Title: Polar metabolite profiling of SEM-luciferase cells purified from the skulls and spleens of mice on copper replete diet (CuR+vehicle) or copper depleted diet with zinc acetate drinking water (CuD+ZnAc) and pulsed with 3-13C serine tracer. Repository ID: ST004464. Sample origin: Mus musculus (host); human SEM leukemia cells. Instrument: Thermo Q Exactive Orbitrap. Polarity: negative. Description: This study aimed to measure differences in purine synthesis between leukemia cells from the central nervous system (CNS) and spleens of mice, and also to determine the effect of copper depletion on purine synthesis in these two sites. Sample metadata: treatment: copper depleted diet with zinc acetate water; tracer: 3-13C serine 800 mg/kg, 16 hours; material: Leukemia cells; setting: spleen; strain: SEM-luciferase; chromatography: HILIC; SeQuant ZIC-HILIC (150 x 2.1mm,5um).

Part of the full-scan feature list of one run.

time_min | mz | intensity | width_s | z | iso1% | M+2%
15.27 | 112.988 | 6.0e5 | 9 | - | - | -
15.27 | 410.938 | 1.4e5 | 24 | - | - | -
15.27 | 183.972 | 1.4e5 | 20 | - | - | -
15.27 | 192.912 | 1.3e5 | 142 | - | - | -
15.27 | 216.982 | 1.3e5 | 24 | - | - | -
15.27 | 414.951 | 1.2e5 | 6 | - | - | -
15.27 | 320.897 | 8.3e4 | 64 | - | - | -
15.27 | 201.041 | 7.9e4 | 97 | - | - | -
15.27 | 204.977 | 7.4e4 | 16 | - | - | -
15.27 | 244.906 | 6.9e4 | 8 | - | - | -
15.29 | 80.965 | 1.5e6 | 49 | - | - | -
15.29 | 378.989 | 5.1e5 | 19 | 1 | 16 | -
15.29 | 366.971 | 4.6e5 | 24 | 1 | 15 | -
15.29 | 170.046 | 9.0e4 | 37 | - | - | -
15.29 | 322.998 | 8.5e4 | 31 | - | - | -
15.29 | 114.935 | 7.7e4 | 46 | - | - | -
15.29 | 165.067 | 7.7e4 | 11 | - | - | -
15.29 | 155.072 | 6.9e4 | 8 | - | - | -
15.29 | 159.103 | 6.9e4 | 8 | - | - | -
15.29 | 74.007 | 6.7e4 | 15 | - | - | -
15.29 | 202.073 | 6.5e4 | 13 | - | - | -
15.31 | 212.974 | 2.2e5 | 20 | - | - | -
15.31 | 510.887 | 1.6e5 | 18 | - | - | -
15.31 | 153.991 | 1.2e5 | 33 | - | - | -
15.31 | 167.994 | 1.0e5 | 27 | - | - | -
15.31 | 215.986 | 9.6e4 | 27 | - | - | -
15.31 | 479.069 | 8.9e4 | 24 | - | - | -
15.31 | 95.014 | 7.6e4 | 15 | - | - | -
15.33 | 168.984 | 3.1e5 | 25 | - | - | -
15.33 | 432.943 | 2.6e5 | 18 | - | - | -
15.33 | 205.036 | 9.0e4 | 46 | - | - | -
15.33 | 211.967 | 8.8e4 | 13 | - | - | -
15.33 | 102.742 | 8.8e4 | 18 | - | - | -
15.33 | 219.176 | 8.4e4 | 80 | - | - | -
15.33 | 154.051 | 8.2e4 | 108 | - | - | -
15.33 | 141.031 | 7.4e4 | 8 | - | - | -
15.35 | 88.004 | 8.7e5 | 172 | - | - | -
15.35 | 322.981 | 3.7e5 | 24 | - | - | -
15.35 | 167.976 | 2.3e5 | 21 | - | - | -
15.35 | 258.922 | 1.7e5 | 224 | - | - | -
